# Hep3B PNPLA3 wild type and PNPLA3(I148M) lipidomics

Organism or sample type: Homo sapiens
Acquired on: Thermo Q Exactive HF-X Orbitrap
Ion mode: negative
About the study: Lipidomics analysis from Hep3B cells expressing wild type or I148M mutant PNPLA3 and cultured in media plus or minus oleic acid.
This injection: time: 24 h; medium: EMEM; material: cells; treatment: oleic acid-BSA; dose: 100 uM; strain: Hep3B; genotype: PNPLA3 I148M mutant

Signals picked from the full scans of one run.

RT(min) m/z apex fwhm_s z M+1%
19.98 248.9405 9.5e4 19 - -
19.98 248.9273 7.6e4 24 - -
19.98 622.6228 7.3e4 30 1 44
19.98 269.2121 4.6e4 13 - -
19.98 297.1621 3.7e4 114 - -
19.99 1478.0085 1.9e5 12 1 97
19.99 727.5107 6.5e4 12 2 105
19.99 1545.9948 6.3e4 12 1 76
19.99 229.9055 5.0e4 114 - -
19.99 396.9675 4.5e4 13 - -
19.99 248.7133 4.5e4 12 - -
19.99 418.9587 4.1e4 6 - -
19.99 462.8791 3.8e4 8 - -
19.99 369.3375 3.6e4 24 - -
20.01 556.5015 1.3e5 71 - -
20.01 485.4198 9.6e4 64 - -
20.01 639.5930 9.4e4 71 - -
20.01 214.4920 9.2e4 9 - -
20.01 1482.0373 8.9e4 13 1 76
20.01 430.9283 5.2e4 5 - -
20.01 793.6298 5.1e4 7 - -
20.01 296.8924 4.9e4 5 - -
20.01 1613.9810 4.8e4 9 1 58
20.01 240.9284 4.4e4 36 - -
20.01 715.6143 4.0e4 5 - -
20.02 667.6242 6.9e4 13 1 64
20.02 488.8932 5.1e4 5 - -
20.02 367.9607 5.0e4 6 - -
20.02 695.6549 4.8e4 59 - -
20.02 233.9896 4.5e4 11 - -
20.02 719.5864 3.9e4 5 - -
20.04 504.9365 2.1e5 7 - -
20.04 528.4698 1.5e5 66 - -
20.04 588.8974 1.1e5 6 - -
20.04 442.8942 8.7e4 6 - -
20.04 470.9722 8.6e4 10 - -
20.04 538.9598 8.5e4 8 - -
20.04 582.8806 6.8e4 5 - -
20.04 273.9804 5.1e4 5 - -
20.04 737.5809 4.8e4 7 - -
20.04 401.9256 4.8e4 5 - -
20.04 532.9417 4.7e4 4 - -
20.04 376.9041 3.7e4 5 - -
20.04 624.8689 3.7e4 4 - -
20.04 625.5774 3.7e4 12 - -
20.05 813.5975 1.7e5 6 1 47
20.05 274.9766 1.6e5 8 - -
20.05 536.8842 1.6e5 7 - -
20.05 607.6039 1.4e5 111 1 50
20.05 735.5816 1.1e5 7 - -
20.05 374.9067 1.1e5 9 - -
20.05 656.8853 9.8e4 6 - -
20.05 510.8818 7.0e4 5 - -
20.05 443.0621 5.8e4 5 - -
20.05 308.9160 5.7e4 29 - -
20.05 604.8718 4.7e4 4 - -
20.05 606.9481 4.7e4 4 - -
20.05 748.6196 4.5e4 12 - -
20.05 556.8809 4.2e4 4 - -
20.05 763.6065 4.2e4 5 - -
20.05 410.9515 4.1e4 5 - -
20.05 714.6242 4.1e4 9 - -
20.05 761.6051 4.1e4 21 - -
20.05 457.0778 3.7e4 5 - -
20.05 460.1185 3.7e4 16 - -
20.05 506.9816 3.6e4 16 - -
20.07 597.5460 4.4e4 30 - -
20.08 248.9797 8.7e4 14 - -
20.08 435.8937 5.2e4 10 - -
20.10 249.0346 2.0e5 13 - -
20.10 357.0113 6.8e4 20 - -
20.10 248.8826 6.0e4 6 - -
20.10 356.1440 5.4e4 37 - -
20.10 371.0447 4.1e4 17 - -
20.11 633.6196 3.8e4 8 - -
20.11 275.0765 3.7e4 15 - -
20.13 228.9634 4.3e4 55 - -
20.13 942.7406 4.1e4 4 - -
20.13 265.9377 3.9e4 8 - -
20.13 831.5968 3.6e4 6 - -
20.14 977.7820 2.9e5 6 1 63
20.14 362.9412 1.5e5 49 1 21
20.14 587.4712 3.9e4 8 - -
20.16 925.7508 1.9e5 6 1 69
20.16 249.0274 5.4e4 6 - -
20.17 225.8970 3.6e4 12 - -
20.19 226.9657 2.8e5 46 1 16
20.19 207.0884 6.2e4 110 - -
20.19 299.0263 4.1e4 52 - -
20.20 285.9088 4.7e4 35 - -
20.20 261.0102 4.4e4 7 - -
20.22 225.0073 1.1e5 9 - -
20.22 211.0972 6.5e4 61 - -
20.22 891.7218 5.7e4 6 1 85
20.22 257.0518 4.6e4 18 - -
20.23 404.9292 1.1e5 26 1 26
20.23 849.7186 8.6e4 5 1 54
20.23 217.0002 5.6e4 7 - -
20.25 1003.7976 1.9e5 5 1 69
20.25 215.0047 7.7e4 13 - -
